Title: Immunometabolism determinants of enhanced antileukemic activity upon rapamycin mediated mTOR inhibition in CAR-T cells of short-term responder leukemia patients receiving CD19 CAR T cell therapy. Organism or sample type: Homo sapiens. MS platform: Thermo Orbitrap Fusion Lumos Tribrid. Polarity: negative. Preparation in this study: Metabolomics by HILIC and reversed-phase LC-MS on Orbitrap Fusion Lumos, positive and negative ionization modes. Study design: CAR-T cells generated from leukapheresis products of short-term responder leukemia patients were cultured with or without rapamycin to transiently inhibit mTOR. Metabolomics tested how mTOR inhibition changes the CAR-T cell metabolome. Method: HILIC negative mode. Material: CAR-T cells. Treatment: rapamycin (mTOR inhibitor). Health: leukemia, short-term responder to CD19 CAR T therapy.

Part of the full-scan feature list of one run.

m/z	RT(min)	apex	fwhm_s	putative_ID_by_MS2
134.895	0.06	2.4e6	5
237.091	0.06	1.8e6	1
101.061	0.06	1.7e6	3	C5H9O2-
417.322	0.06	1.4e6	1
116.972	0.06	1.3e6	1
119.947	0.06	1.2e6	4
263.950	0.06	1.0e6	1
136.892	0.06	8.2e5	1
245.984	0.06	6.5e5	3
141.017	0.07	1.7e7	4
255.233	0.07	9.5e6	5
158.939	0.07	7.7e6	2
112.986	0.07	7.5e6	2
117.929	0.07	1.9e6	2
365.267	0.07	1.1e6	4
337.236	0.07	8.4e5	4
223.020	0.07	6.6e5	3
146.966	0.07	2.0e6	7
155.002	0.07	1.6e6	3
78.959	0.08	1.2e6	16
116.929	0.09	1.7e7	14
96.970	0.09	2.5e6	16
217.003	0.09	1.1e6	16
114.934	0.09	9.0e5	56
117.929	0.10	2.0e6	14
73.029	0.12	8.6e5	56
112.986	0.15	9.0e6	5
155.002	0.26	1.9e6	13
116.929	0.29	1.2e7	4
158.939	0.37	8.2e6	20
155.002	0.39	2.0e6	6
155.002	0.43	2.0e6	4
112.986	0.44	1.1e7	3	C2F3O2-
117.929	0.46	1.4e6	2
85.004	0.46	6.5e5	11	C2HN2O2-
89.024	0.50	9.5e5	58	C3H5O3-
117.929	0.51	1.4e6	3
112.986	0.54	1.2e7	10	C2F3O2-
155.002	0.55	1.9e6	3
117.929	0.59	1.5e6	3
155.002	0.59	2.0e6	8
141.017	0.61	3.0e6	9
117.929	0.65	1.5e6	5
155.002	0.73	2.0e6	5
119.017	0.73	1.2e6	57
116.929	0.75	1.3e7	3
112.986	0.75	1.2e7	6	C2F3O2-
158.939	0.77	1.1e7	23
117.929	0.78	1.5e6	5
298.943	0.78	1.2e6	3
158.939	0.85	1.1e7	5
93.009	0.85	1.0e6	2	C4HN2O-
155.002	0.87	1.9e6	2
159.939	0.88	1.4e6	53
155.002	0.89	2.0e6	12
187.007	0.93	1.3e6	3
473.283	0.94	3.3e6	3	C28H42O4P-
279.163	0.94	6.6e5	3
265.148	0.95	5.2e6	3
465.304	0.96	5.0e6	2
102.010	0.99	1.7e6	2
85.004	0.99	1.6e6	3	C2HN2O2-
93.009	0.99	1.0e6	2
77.257	0.99	8.1e5	2
149.010	1.00	2.6e6	6
678.297	1.00	1.3e6	5
167.038	1.00	7.4e5	7
695.311	1.01	3.3e7	5
77.258	1.01	9.5e5	4
73.030	1.01	8.5e5	4
179.038	1.01	7.1e5	60	C6H11O4S-
299.026	1.02	1.4e6	7
165.041	1.03	1.2e7	6
166.040	1.03	1.2e6	6
225.008	1.03	8.6e5	4
102.010	1.03	8.0e5	8
447.064	1.03	7.3e5	4
339.200	1.05	6.4e6	3
297.047	1.05	5.9e6	5
93.001	1.05	1.4e6	7
233.155	1.05	1.2e6	3
698.287	1.05	7.4e5	5
325.184	1.06	2.0e7	4
313.078	1.06	1.3e7	4
91.022	1.06	4.3e6	4
141.017	1.06	2.9e6	16
373.045	1.06	2.7e6	4
671.268	1.06	2.4e6	3
583.187	1.06	1.3e6	3
172.958	1.06	1.2e6	5
74.991	1.06	1.1e6	7
741.355	1.06	1.0e6	4
655.422	1.06	1.0e6	3
361.157	1.06	7.1e5	3
311.169	1.07	2.1e7	4	C17H27O3S-
371.066	1.07	1.8e6	6
653.302	1.07	1.4e6	3
119.035	1.07	1.3e6	62
242.176	1.07	1.2e6	3
535.187	1.07	7.8e5	3
239.060	1.08	6.7e7	3	C8H15O6S-
223.028	1.08	4.8e7	3
158.939	1.08	1.4e7	10
240.060	1.08	9.6e6	3
297.153	1.08	8.5e6	3
241.057	1.08	7.2e6	3
224.028	1.08	6.1e6	3
225.025	1.08	4.8e6	3
395.244	1.08	1.7e6	4
473.385	1.08	1.2e6	4
596.526	1.08	1.2e6	4
536.505	1.08	8.8e5	3
289.992	1.08	6.5e5	377
112.986	1.09	1.3e7	27	C2F3O2-
367.358	1.09	2.9e6	4
445.354	1.09	2.0e6	4
89.024	1.09	1.1e6	3
393.374	1.09	6.9e5	3
395.390	1.09	6.8e5	4
365.342	1.10	3.8e6	3	C24H45O2-
273.127	1.10	8.8e5	8
417.322	1.11	2.1e8	4	C23H45O6-
400.307	1.11	1.2e7	4
339.327	1.11	1.9e6	4
251.096	1.11	1.4e6	6
119.035	1.11	1.3e6	75
337.311	1.11	1.2e6	4
403.307	1.11	1.1e6	4
526.260	1.11	9.5e5	6
129.056	1.11	6.6e5	70	C6H9O3-
283.264	1.12	1.2e8	3
393.278	1.12	5.9e6	6
641.573	1.12	4.7e6	3
239.129	1.12	2.8e6	3
311.296	1.12	2.5e6	3
331.264	1.12	2.5e6	3
309.280	1.12	2.3e6	3
307.264	1.12	1.6e6	3
195.139	1.12	1.0e6	4
73.029	1.12	9.1e5	5
389.291	1.13	2.8e7	4
281.249	1.13	2.2e7	3
303.233	1.13	5.9e6	3
613.542	1.13	2.9e6	3	C37H73O6-
305.249	1.13	2.5e6	4
329.249	1.13	2.5e6	4
269.249	1.13	1.6e6	4
372.275	1.13	1.2e6	4
261.134	1.13	9.3e5	4
365.267	1.13	9.1e5	5
639.558	1.13	6.6e5	2
255.233	1.14	5.6e7	3
279.233	1.14	3.3e6	3
327.233	1.14	3.2e6	3	C22H31O2-
253.217	1.14	1.8e6	3
365.246	1.14	9.9e5	4
301.217	1.14	8.7e5	4
669.164	1.14	6.8e5	4
287.994	1.15	3.7e7	406
431.301	1.15	4.2e6	4	C23H43O7-
239.093	1.15	2.0e6	3
286.000	1.15	1.9e6	388
227.202	1.15	1.2e6	4
413.197	1.15	1.2e6	5
223.134	1.15	1.0e6	4
353.152	1.15	9.0e5	4
195.103	1.15	8.1e5	5
337.236	1.15	7.5e5	4
211.098	1.15	7.3e5	4
165.041	1.16	8.6e6	3
653.302	1.16	2.5e6	3
225.062	1.16	2.4e6	3
446.150	1.16	2.3e6	3
297.243	1.16	2.2e6	4
159.939	1.16	1.9e6	15
151.113	1.16	1.2e6	3
149.010	1.16	1.1e6	4
166.040	1.16	8.6e5	3
116.929	1.17	1.9e7	10
473.218	1.17	9.6e6	4	C26H33O8-
269.212	1.17	1.5e6	3
277.182	1.17	1.1e6	4
114.934	1.17	9.9e5	3
241.145	1.17	9.8e5	3
449.174	1.17	7.5e5	2
158.939	1.18	1.9e7	6
182.989	1.18	6.8e6	70	C3HF6O2-
433.317	1.18	2.9e6	3
117.929	1.18	2.2e6	10
299.259	1.18	1.2e6	3
461.349	1.18	1.0e6	3
156.945	1.18	9.8e5	11
99.926	1.18	9.5e5	5
138.020	1.18	7.7e5	3
421.155	1.19	2.3e6	2
428.184	1.19	9.4e5	3
271.228	1.19	8.6e5	3
423.153	1.19	7.5e5	3
293.176	1.19	1.7e7	4
445.200	1.19	1.3e7	3	C21H34O8P-
236.105	1.19	4.0e6	3
221.155	1.19	3.0e6	3
309.171	1.19	2.6e6	3	C17H25O5-
355.168	1.19	2.1e6	3
385.179	1.19	9.9e5	3
121.030	1.19	9.5e5	4
220.147	1.19	8.5e5	3
401.041	1.20	1.3e6	3
747.518	1.20	1.1e6	4
491.359	1.20	1.0e6	3
411.239	1.20	8.3e5	3
748.528	1.21	1.6e6	5	C43H75NO7P-
750.544	1.21	1.4e6	4
73.030	1.21	9.8e5	28
746.513	1.21	8.2e5	4
766.540	1.22	1.6e6	4
722.514	1.23	2.2e6	4	C41H74NO7P [M-H]-
742.540	1.24	1.1e6	4
744.554	1.24	7.0e5	5
790.561	1.24	6.5e5	4
341.966	1.27	7.2e5	6
100.934	1.30	5.6e6	10
130.944	1.30	4.3e6	10
115.921	1.30	2.3e6	10
132.923	1.30	1.1e6	10
134.047	1.31	7.5e5	26
93.009	1.35	1.5e6	6	C4HN2O-
119.017	1.35	1.4e6	21
761.582	1.35	1.0e6	5
155.002	1.38	1.8e6	8
179.038	1.38	7.2e5	22
158.939	1.48	6.7e6	6
155.002	1.48	1.9e6	4
117.929	1.50	1.1e6	13
199.007	1.50	8.0e5	5
283.264	1.51	9.5e6	19	C18H35O2-
255.233	1.51	5.5e6	18
325.184	1.51	1.8e6	244	C18H29O3S-
117.929	1.52	1.2e6	5
158.939	1.59	7.9e6	11
293.176	1.60	5.3e6	5	C17H25O4-
236.105	1.60	1.2e6	4
221.155	1.60	9.5e5	4
356.172	1.60	7.9e5	4
112.986	1.61	1.4e7	35	C2F3O2-
182.989	1.61	6.1e6	350	C3HF6O2-
171.103	1.61	9.0e5	5
117.929	1.61	8.3e5	2
155.002	1.64	1.2e6	5
290.969	1.72	1.2e6	19
146.966	1.73	2.8e6	15
161.914	1.74	1.6e6	13
134.895	1.75	7.6e5	12
116.929	1.84	7.6e6	3
242.176	1.85	2.6e6	6
155.002	1.87	1.9e6	11
129.056	1.88	1.4e6	9
117.929	1.91	1.1e6	14
155.002	1.97	1.9e6	6
132.076	1.99	2.6e6	5
117.929	1.99	1.1e6	5
112.986	2.00	1.2e7	21	C2F3O2-
158.939	2.01	9.4e6	21
155.002	2.03	1.9e6	2
117.929	2.05	1.2e6	5
129.056	2.08	2.0e6	12
297.134	2.08	1.2e6	11	C15H21O6-
288.996	2.09	6.0e6	409
293.176	2.09	3.5e6	334	C17H25O4-
158.939	2.09	9.8e6	7
155.002	2.09	1.8e6	4
117.929	2.11	1.2e6	5
129.056	2.14	2.0e6	4
155.002	2.14	1.9e6	3
129.056	2.18	1.9e6	5
155.002	2.20	1.8e6	5
117.929	2.24	1.2e6	5
112.986	2.28	1.2e7	29	C2F3O2-
158.939	2.28	9.8e6	3
155.002	2.28	2.0e6	3
141.017	2.30	2.1e6	71	C4H6NaO4-
155.002	2.33	1.9e6	6
159.939	2.35	1.2e6	65
158.939	2.36	9.9e6	19
129.056	2.39	2.0e6	9	C6H9O3-
155.002	2.45	1.9e6	8
119.017	2.46	1.2e6	85
121.030	2.47	8.5e5	49
111.020	2.52	7.7e5	5
129.056	2.53	2.8e6	8	C6H9O3-
129.056	2.58	3.1e6	3	C6H9O3-
117.929	2.58	1.2e6	11
261.134	2.59	7.1e5	12	C12H21O6-
129.056	2.61	3.4e6	2	C6H9O3-
155.002	2.61	1.8e6	5
117.929	2.61	1.3e6	2
123.902	2.61	6.5e5	42
117.929	2.67	1.2e6	9
119.035	2.67	1.1e6	168
75.009	2.67	9.6e5	51
168.067	2.68	1.4e6	17	pyridoxine, C8H11NO3 [M-H]-
158.939	2.72	9.8e6	9
129.056	2.75	4.9e6	11	C6H9O3-
101.024	2.77	6.8e5	9
158.939	2.79	9.6e6	2
155.002	2.79	1.7e6	2
87.009	2.82	7.5e5	22	C3H3O3-
119.976	2.85	1.1e6	19
101.024	2.85	7.7e5	6	C4H5O3-
73.029	2.87	8.6e5	206
122.976	2.88	8.1e5	8	C2H3O4S-
116.929	2.91	1.1e7	85
158.939	2.91	1.0e7	16
117.929	2.92	1.3e6	49
155.002	2.93	1.7e6	6
141.017	2.96	1.7e6	6
80.917	2.98	4.3e6	4
78.919	2.99	3.7e6	3
78.919	3.04	6.5e6	4
122.976	3.04	1.8e6	9	C2H3O4S-
80.917	3.07	7.2e6	4
141.017	3.08	1.5e6	12	C4H6NaO4-
158.939	3.09	9.2e6	4
115.040	3.10	8.2e5	39
78.919	3.12	9.5e6	6
122.976	3.17	2.6e6	8	C2H3O4S-
80.917	3.21	1.3e7	11
158.939	3.21	9.2e6	6
122.976	3.24	3.3e6	4	C2H3O4S-
113.024	3.24	1.6e6	24
80.917	3.26	1.3e7	2
78.919	3.26	1.2e7	12
116.929	3.26	8.9e6	3
158.939	3.26	8.8e6	7
222.765	3.26	7.2e5	21
180.842	3.26	6.8e5	18
80.917	3.28	1.3e7	3
80.917	3.33	1.1e7	2
78.919	3.33	9.7e6	3
80.917	3.35	1.2e7	6
155.002	3.36	1.4e6	8
129.056	3.37	1.3e6	8	C6H9O3-
80.917	3.38	7.0e6	3
78.919	3.38	6.5e6	5
353.049	3.38	3.5e6	27
354.052	3.42	7.1e5	27
158.939	3.43	9.2e6	10
122.976	3.47	5.3e6	2	C2H3O4S-
131.035	3.49	1.3e6	37
94.981	3.49	7.6e5	62	CH3O3S-
141.017	3.50	1.7e6	20	C4H6NaO4-
87.009	3.50	1.6e6	66	C3H3O3-
155.002	3.50	1.5e6	9
129.056	3.50	1.5e6	4	C6H9O3-
213.017	3.51	1.0e6	63
131.035	3.52	1.3e6	23
158.939	3.53	9.2e6	9
113.024	3.53	2.1e6	38
177.040	3.54	7.3e5	66
122.976	3.58	6.6e6	8	C2H3O4S-
112.986	3.60	1.1e7	38
155.002	3.60	1.5e6	9
129.056	3.65	1.5e6	8	C6H9O3-
141.017	3.72	1.8e6	36
155.002	3.72	1.6e6	8
117.929	3.72	1.1e6	12
122.084	3.78	1.8e6	4
116.929	3.79	8.9e6	3
122.976	3.79	7.5e6	3	C2H3O4S-
112.986	3.80	1.2e7	24
158.939	3.80	9.2e6	24
119.017	3.80	1.0e6	48
155.002	3.84	1.5e6	7
92.059	3.85	1.6e6	35
164.043	3.88	9.5e6	51
129.056	3.88	1.6e6	8	C6H9O3-
122.084	3.90	3.2e6	8
129.056	3.96	1.8e6	3	C6H9O3-
112.986	4.07	1.1e7	3
102.010	4.07	8.4e5	10
122.084	4.08	4.0e6	8
155.002	4.09	1.5e6	7
129.056	4.10	2.2e6	8	C6H9O3-
158.939	4.12	8.8e6	15
122.084	4.12	3.9e6	2
129.056	4.13	2.2e6	5	C6H9O3-
155.002	4.13	1.6e6	5
112.986	4.15	1.2e7	28
122.084	4.15	4.1e6	4
155.002	4.21	1.6e6	11
122.084	4.28	4.3e6	11
141.017	4.29	1.6e6	13
159.939	4.38	1.3e6	156
122.976	4.40	8.9e6	3	C2H3O4S-
116.929	4.40	7.1e6	3
122.084	4.41	4.0e6	4
141.017	4.41	1.6e6	6
155.002	4.42	1.5e6	3
160.936	4.50	1.3e6	63
158.939	4.51	8.3e6	5
